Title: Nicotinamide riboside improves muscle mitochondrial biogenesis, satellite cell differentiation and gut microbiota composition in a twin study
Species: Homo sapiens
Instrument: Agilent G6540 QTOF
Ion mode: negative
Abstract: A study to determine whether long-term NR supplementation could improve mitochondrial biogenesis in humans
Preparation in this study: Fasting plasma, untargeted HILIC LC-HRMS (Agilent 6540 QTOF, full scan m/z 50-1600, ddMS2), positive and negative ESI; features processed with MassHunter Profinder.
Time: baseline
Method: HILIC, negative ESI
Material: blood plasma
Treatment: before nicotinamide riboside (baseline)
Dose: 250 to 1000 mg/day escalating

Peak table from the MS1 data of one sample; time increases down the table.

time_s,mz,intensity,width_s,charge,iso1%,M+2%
679,719.001,9.9e2,7,-,-,-
679,715.002,9.5e2,16,-,-,-
679,665.004,9.2e2,10,-,-,-
679,833.005,9.0e2,50,-,-,-
679,879.006,8.9e2,31,-,-,-
679,887.007,8.1e2,41,-,-,-
679,939.006,8.1e2,48,-,-,-
679,889.004,7.9e2,40,-,-,-
680,527.004,1.1e3,5,-,-,-
680,262.994,1.1e3,15,-,-,-
680,565.002,9.8e2,8,-,-,-
680,689.005,9.3e2,9,-,-,-
680,827.006,8.5e2,18,-,-,-
680,734.998,1.0e3,18,-,-,-
680,284.995,9.7e2,26,-,-,-
680,621.003,9.7e2,11,-,-,-
680,865.007,9.3e2,28,-,-,-
680,893.005,9.3e2,65,-,-,-
680,759.002,8.8e2,17,-,-,-
680,871.009,8.5e2,22,-,-,-
680,226.993,8.4e2,7,-,-,-
681,446.994,1.2e3,10,-,-,-
681,571.000,1.1e3,24,-,-,-
681,492.998,1.1e3,10,-,-,-
681,656.997,1.0e3,6,-,-,-
681,328.997,8.7e2,10,-,-,-
681,398.985,8.6e2,4,-,-,-
681,792.995,8.4e2,7,-,-,-
681,901.003,8.1e2,25,-,-,-
681,971.006,7.7e2,42,-,-,-
681,607.000,1.1e3,62,-,-,-
681,496.992,1.1e3,5,-,-,-
681,336.994,1.1e3,7,-,-,-
681,579.001,1.1e3,35,-,-,-
681,476.987,1.0e3,10,-,-,-
681,783.005,9.9e2,33,-,-,-
681,831.003,9.4e2,51,-,-,-
681,915.003,8.9e2,12,-,-,-
681,302.988,8.7e2,9,-,-,-
681,838.994,8.7e2,6,-,-,-
